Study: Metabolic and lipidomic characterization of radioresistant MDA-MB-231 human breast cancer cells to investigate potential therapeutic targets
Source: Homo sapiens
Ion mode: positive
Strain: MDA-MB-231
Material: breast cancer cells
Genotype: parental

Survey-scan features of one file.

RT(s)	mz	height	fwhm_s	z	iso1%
105	508.6	2.4e4	7	-	-
105	657.2	2.3e4	2	-	-
105	832.1	2.1e4	4	-	-
105	823.5	1.9e4	3	-	-
105	895.6	3.2e4	2	1	81
105	610.5	3.1e4	1	-	-
105	733.7	2.8e4	1	-	-
105	805.0	2.7e4	14	1	78
105	685.1	2.7e4	5	-	-
105	704.5	2.4e4	7	-	-
105	748.5	2.3e4	4	-	-
105	564.5	2.2e4	2	1	54
105	809.7	2.1e4	7	-	-
105	986.3	2.1e4	3	-	-
105	703.7	2.0e4	3	-	-
105	1038.7	1.9e4	3	1	73
105	1013.8	3.4e4	3	-	-
105	608.5	2.6e4	0	-	-
105	1014.4	2.2e4	6	-	-
105	590.9	2.1e4	3	-	-
105	684.2	2.1e4	4	-	-
105	734.6	3.6e4	3	1	46
105	782.6	3.1e4	9	-	-
105	721.4	3.0e4	6	1	35
105	789.9	2.8e4	4	-	-
105	808.6	2.4e4	4	-	-
105	706.6	2.3e4	2	-	-
105	796.3	2.3e4	3	-	-
105	671.5	2.1e4	4	-	-
105	791.5	2.1e4	3	-	-
105	687.4	2.1e4	11	-	-
105	794.5	2.0e4	4	-	-
105	522.8	1.7e4	6	1	52
105	817.2	2.7e4	4	-	-
105	579.3	2.6e4	2	-	-
105	795.4	2.4e4	2	-	-
105	611.5	2.2e4	4	-	-
105	823.5	2.0e4	9	-	-
105	1169.5	1.8e4	6	-	-
105	762.7	3.1e4	7	1	49
105	817.8	2.5e4	3	-	-
105	627.1	2.4e4	4	1	63
105	825.8	2.0e4	12	-	-
105	821.5	1.9e4	5	-	-
105	825.0	1.8e4	2	-	-
105	768.5	3.1e4	4	-	-
105	576.3	2.4e4	1	-	-
105	812.8	2.3e4	3	1	72
105	835.1	2.1e4	9	-	-
105	790.6	2.0e4	4	-	-
105	812.6	2.0e4	5	-	-
105	746.7	2.8e4	1	-	-
105	1035.9	2.5e4	2	-	-
105	592.2	2.1e4	4	-	-
105	532.7	1.7e4	1	-	-
106	576.6	2.9e4	5	-	-
106	816.4	2.2e4	2	-	-
106	808.9	2.2e4	5	-	-
106	1086.7	1.8e4	2	-	-
106	632.9	1.7e4	4	-	-
106	585.2	2.5e4	3	1	55
106	768.7	2.1e4	3	-	-
106	1168.6	2.0e4	5	1	84
106	522.3	1.8e4	2	-	-
106	687.9	1.8e4	1	-	-
106	676.4	1.7e4	3	-	-
106	785.2	3.6e4	2	-	-
106	896.1	3.0e4	6	-	-
106	820.4	3.0e4	2	1	63
106	615.2	2.2e4	4	-	-
106	577.4	2.1e4	2	-	-
106	944.4	1.9e4	2	-	-
106	834.6	1.8e4	1	-	-
106	565.2	1.7e4	3	-	-
106	622.9	1.7e4	1	-	-
106	746.5	3.7e4	4	-	-
106	578.9	3.2e4	3	-	-
106	759.3	2.7e4	3	-	-
106	1168.3	2.6e4	2	-	-
106	1036.6	2.5e4	2	1	77
106	706.6	2.2e4	1	-	-
106	833.7	2.0e4	7	-	-
106	797.5	1.9e4	5	-	-
106	565.3	1.8e4	2	1	58
106	810.5	2.5e4	8	-	-
106	608.4	2.4e4	1	-	-
106	610.7	2.4e4	0	-	-
106	718.6	2.4e4	2	1	63
106	704.6	2.3e4	3	-	-
106	775.3	2.3e4	1	1	75
106	684.3	2.2e4	1	-	-
106	1038.3	2.2e4	1	-	-
106	562.8	2.8e4	1	-	-
106	612.3	2.6e4	6	-	-
106	508.8	2.5e4	2	-	-
106	577.9	2.3e4	1	-	-
106	579.5	2.2e4	1	-	-
106	985.9	2.2e4	1	-	-
106	834.0	2.0e4	1	-	-
106	770.6	1.9e4	4	-	-
106	1072.3	1.9e4	1	-	-
106	1009.6	3.5e4	8	-	-
106	759.3	3.5e4	9	-	-
106	820.3	3.4e4	4	-	-
106	720.7	3.0e4	2	-	-
106	594.4	2.3e4	0	-	-
106	986.5	2.2e4	3	-	-
106	627.3	2.0e4	2	-	-
106	810.8	1.9e4	2	-	-
106	985.7	1.9e4	4	-	-
106	592.6	1.9e4	2	-	-
106	742.4	1.9e4	0	-	-
106	792.7	1.7e4	5	-	-
106	624.7	2.3e4	2	-	-
106	734.1	2.0e4	1	-	-
108	577.5	3.4e4	2	-	-
108	612.6	2.8e4	3	-	-
108	617.6	2.2e4	2	1	46
108	585.6	2.1e4	2	-	-
108	595.9	2.1e4	2	-	-
108	591.4	2.1e4	2	-	-
108	616.3	1.9e4	3	-	-
108	628.4	1.8e4	2	-	-
108	583.8	1.7e4	2	-	-
108	485.6	1.7e4	2	-	-
108	583.3	1.7e4	1	-	-
108	615.6	2.7e4	2	1	64
109	598.9	3.5e4	1	-	-
109	1012.2	3.5e4	2	1	66
109	612.9	3.5e4	1	1	60
109	758.4	3.5e4	1	1	43
109	631.0	3.4e4	1	1	40
109	789.2	3.4e4	1	1	36
109	578.4	3.2e4	1	-	-
109	1011.8	3.2e4	1	1	41
109	592.9	3.2e4	1	-	-
109	608.3	3.2e4	1	-	-
109	761.2	3.2e4	1	1	72
109	577.0	3.2e4	1	-	-
109	758.8	3.2e4	3	-	-
109	782.6	3.2e4	1	1	62
109	598.6	3.1e4	1	-	-
109	800.4	3.0e4	1	-	-
109	732.3	3.0e4	1	-	-
109	633.0	3.0e4	1	1	41
109	627.2	3.0e4	2	-	-
109	818.1	2.9e4	1	-	-
109	632.0	2.9e4	1	-	-
109	614.7	2.8e4	2	-	-
109	630.4	2.8e4	2	1	36
109	607.9	2.8e4	1	-	-
109	627.7	2.7e4	2	-	-
109	626.6	2.7e4	2	-	-
109	597.9	2.7e4	1	-	-
109	592.0	2.7e4	1	-	-
109	805.1	2.6e4	1	-	-
109	600.1	2.6e4	3	-	-
109	599.7	2.6e4	2	-	-
109	576.6	2.5e4	1	-	-
109	600.9	2.5e4	2	-	-
109	822.4	2.5e4	1	1	50
109	1010.6	2.5e4	1	-	-
109	600.6	2.5e4	1	-	-
109	642.8	2.5e4	1	1	52
109	614.3	2.5e4	2	-	-
109	611.7	2.5e4	1	-	-
109	617.1	2.4e4	4	1	51
109	746.7	2.4e4	1	-	-
109	585.1	2.4e4	2	-	-
109	532.4	2.4e4	1	-	-
109	641.7	2.4e4	2	-	-
109	831.6	2.4e4	1	1	81
109	832.1	2.3e4	1	-	-
109	576.0	2.3e4	1	1	43
109	758.0	2.3e4	1	-	-
109	822.9	2.3e4	1	1	84
109	630.7	2.3e4	1	1	43
109	832.9	2.3e4	1	1	68
109	817.2	2.3e4	1	-	-
109	833.3	2.3e4	1	1	57
109	607.2	2.2e4	1	-	-
109	599.2	2.2e4	1	-	-
109	808.6	2.2e4	1	-	-
109	816.9	2.2e4	1	-	-
109	759.0	2.2e4	1	1	18
109	507.2	2.1e4	2	-	-
109	640.4	2.1e4	1	-	-
109	598.2	2.1e4	2	-	-
109	645.4	2.1e4	1	1	51
109	624.3	2.1e4	1	-	-
109	796.6	2.1e4	2	1	35
109	522.2	2.1e4	1	-	-
109	629.4	2.1e4	1	-	-
109	835.0	2.1e4	1	1	51
109	896.2	2.1e4	1	-	-
109	607.5	2.0e4	2	-	-
109	580.1	2.0e4	3	-	-
109	895.6	2.0e4	1	-	-
109	734.6	2.0e4	2	-	-
109	785.4	2.0e4	2	-	-
109	508.1	2.0e4	2	-	-
109	622.9	2.0e4	2	-	-
109	718.5	1.9e4	1	1	66
109	707.7	1.9e4	1	-	-
109	644.6	1.9e4	1	-	-
109	798.9	1.9e4	1	-	-
109	590.5	1.9e4	2	1	38
109	633.5	1.9e4	2	-	-
109	625.8	1.9e4	2	-	-
109	597.2	1.9e4	1	-	-
109	805.5	1.8e4	1	-	-
109	815.3	1.8e4	1	-	-
109	768.7	1.8e4	1	1	55
109	639.0	1.8e4	1	-	-
109	612.4	1.8e4	1	-	-
109	784.3	1.8e4	1	-	-
109	688.7	1.8e4	1	-	-
109	685.5	1.8e4	1	-	-
109	814.5	1.8e4	1	-	-
109	820.9	1.8e4	1	-	-
109	687.8	1.8e4	1	-	-
109	685.6	1.8e4	2	-	-
109	643.3	1.8e4	1	-	-
109	685.2	1.8e4	1	1	69
109	647.7	1.8e4	1	-	-
109	660.5	1.8e4	2	-	-
109	754.6	1.8e4	1	-	-
109	824.7	1.7e4	1	-	-
109	648.7	1.7e4	2	-	-
109	693.1	1.7e4	1	1	69
109	785.8	1.7e4	1	-	-
109	816.2	1.7e4	1	-	-
109	842.6	1.7e4	3	1	58
109	786.0	2.3e4	1	-	-
109	576.1	2.0e4	2	1	51
109	802.6	1.8e4	2	-	-
112	614.8	3.5e4	4	-	-
112	591.8	3.4e4	2	-	-
112	612.2	3.2e4	3	1	62
112	594.0	3.2e4	2	-	-
112	608.1	3.2e4	2	-	-
112	626.4	2.6e4	4	-	-
112	631.8	2.5e4	2	-	-
112	640.8	2.4e4	3	1	59
112	797.4	2.3e4	2	1	73
112	676.2	2.3e4	3	-	-
112	645.4	2.2e4	2	-	-
112	645.1	2.1e4	2	-	-
112	707.9	2.0e4	2	1	58
112	775.0	1.9e4	2	-	-
112	775.7	1.7e4	2	-	-
112	604.2	1.7e4	2	-	-
112	594.5	3.6e4	2	1	54
112	758.3	3.5e4	3	-	-
112	507.3	3.5e4	2	-	-
112	822.8	3.4e4	3	-	-
112	600.9	3.4e4	2	1	47
112	1009.1	3.4e4	3	1	38
112	616.8	3.3e4	2	1	55
112	616.5	3.2e4	2	1	57
112	630.4	3.1e4	2	-	-
112	578.3	3.1e4	2	-	-
112	594.3	3.1e4	2	-	-
112	626.9	3.1e4	3	-	-
112	615.5	2.9e4	1	-	-
112	598.5	2.8e4	3	-	-
112	584.7	2.8e4	2	1	56
112	598.8	2.8e4	2	-	-
112	616.0	2.7e4	2	-	-
112	600.3	2.7e4	2	-	-
112	614.2	2.7e4	3	-	-
112	614.6	2.7e4	2	-	-
112	585.3	2.6e4	4	-	-
112	600.0	2.6e4	2	-	-
112	800.3	2.6e4	2	-	-
112	818.0	2.6e4	3	-	-
112	576.9	2.6e4	3	-	-
112	808.5	2.5e4	2	1	74
112	630.9	2.5e4	3	-	-
112	599.3	2.4e4	3	-	-
112	601.2	2.4e4	2	1	62
112	833.8	2.4e4	2	1	74
112	599.6	2.3e4	2	-	-
112	824.8	2.3e4	3	-	-
112	685.1	2.3e4	2	-	-
112	816.8	2.3e4	2	-	-
112	613.9	2.3e4	3	-	-
112	824.3	2.3e4	2	-	-
112	810.2	2.3e4	2	1	64
112	800.1	2.2e4	2	-	-
112	784.4	2.2e4	3	-	-
112	625.6	2.2e4	3	-	-
112	628.8	2.2e4	2	-	-
112	684.2	2.2e4	2	-	-
112	522.5	2.2e4	1	-	-
112	647.0	2.1e4	2	-	-
112	677.2	2.1e4	2	-	-
112	631.4	2.1e4	2	-	-
112	626.0	2.1e4	2	-	-
112	601.4	2.1e4	2	-	-
112	895.2	2.1e4	2	-	-
112	687.4	2.1e4	2	-	-
112	607.6	2.0e4	2	-	-
112	799.7	2.0e4	2	-	-
112	816.4	2.0e4	3	-	-
112	550.9	1.9e4	2	-	-
112	1036.0	1.9e4	3	1	66
112	607.1	1.9e4	2	-	-
112	597.2	1.9e4	2	-	-
112	622.3	1.8e4	2	-	-
112	630.1	1.8e4	2	-	-
112	1035.2	1.8e4	3	-	-
112	814.4	1.8e4	2	-	-
112	809.9	1.7e4	2	1	83
112	642.3	1.7e4	2	-	-
112	629.7	1.7e4	2	-	-
113	796.8	3.0e4	3	1	53
113	612.9	2.9e4	3	-	-
113	616.2	2.8e4	2	-	-
113	785.4	2.8e4	3	-	-
113	617.4	2.8e4	2	1	49
113	626.7	2.7e4	2	-	-
113	707.3	2.7e4	3	1	66
113	1009.4	2.4e4	3	-	-
113	895.5	2.4e4	3	-	-
113	623.3	2.4e4	2	-	-
113	703.4	2.3e4	3	-	-
113	593.0	2.3e4	2	-	-
113	838.9	2.3e4	2	1	53
113	1168.3	2.3e4	2	-	-
113	760.0	2.3e4	1	-	-
113	686.2	2.2e4	3	-	-
113	703.8	2.1e4	3	-	-
113	1036.6	2.1e4	3	1	82
113	746.4	2.1e4	3	-	-
113	627.9	2.0e4	2	-	-
113	484.9	2.0e4	2	-	-
113	816.1	2.0e4	2	-	-
113	649.1	1.9e4	2	-	-
113	1069.1	1.9e4	2	1	56
113	814.8	1.9e4	3	-	-
113	686.0	1.8e4	3	-	-
113	624.6	1.8e4	2	-	-
113	565.2	1.8e4	3	-	-
113	985.3	1.8e4	1	1	73
113	680.0	1.8e4	2	-	-
113	675.9	1.7e4	2	-	-
113	692.4	1.7e4	3	-	-
113	776.5	1.7e4	3	-	-
113	1034.6	1.7e4	3	-	-
113	789.3	3.4e4	3	-	-
113	805.6	3.3e4	1	1	81
113	789.9	3.2e4	2	1	36
113	805.1	3.2e4	3	-	-
113	790.2	3.1e4	3	-	-
113	806.2	3.1e4	3	-	-
113	790.7	2.9e4	2	-	-
113	791.3	2.6e4	2	-	-
113	763.7	2.5e4	2	-	-
113	821.9	2.3e4	3	-	-
113	1014.6	2.1e4	3	-	-
113	827.6	1.9e4	1	1	61
113	1040.8	1.8e4	2	-	-
113	826.8	1.7e4	3	-	-
113	804.3	3.5e4	3	1	65
113	609.8	3.4e4	2	-	-
113	576.2	3.3e4	2	-	-
113	579.2	3.0e4	2	-	-
113	782.5	3.0e4	2	1	79
113	532.2	3.0e4	2	-	-
113	612.6	2.9e4	2	-	-
113	823.7	2.8e4	2	1	82
113	632.8	2.8e4	2	-	-
113	734.5	2.7e4	2	1	52
113	577.3	2.7e4	2	-	-
113	798.9	2.7e4	3	-	-
113	792.5	2.7e4	2	-	-
113	758.9	2.7e4	4	-	-
113	686.9	2.7e4	2	1	51
113	809.6	2.6e4	2	-	-
113	508.6	2.5e4	2	-	-
113	834.1	2.4e4	2	1	70
113	720.4	2.4e4	2	1	59
113	625.3	2.4e4	2	-	-
113	797.6	2.4e4	3	1	71
113	823.1	2.3e4	4	1	79
113	577.7	2.2e4	2	-	-
113	625.0	2.2e4	2	-	-
113	794.5	2.2e4	1	1	66
113	792.2	2.2e4	1	-	-
113	592.3	2.2e4	3	-	-
113	627.3	2.2e4	1	-	-
113	704.6	2.2e4	2	-	-
113	575.8	2.2e4	2	-	-
113	622.9	2.1e4	2	-	-
113	676.9	2.1e4	2	1	53
113	768.5	2.1e4	2	-	-
113	1071.8	2.1e4	3	-	-
113	757.9	2.1e4	3	-	-
113	747.6	2.1e4	3	1	62
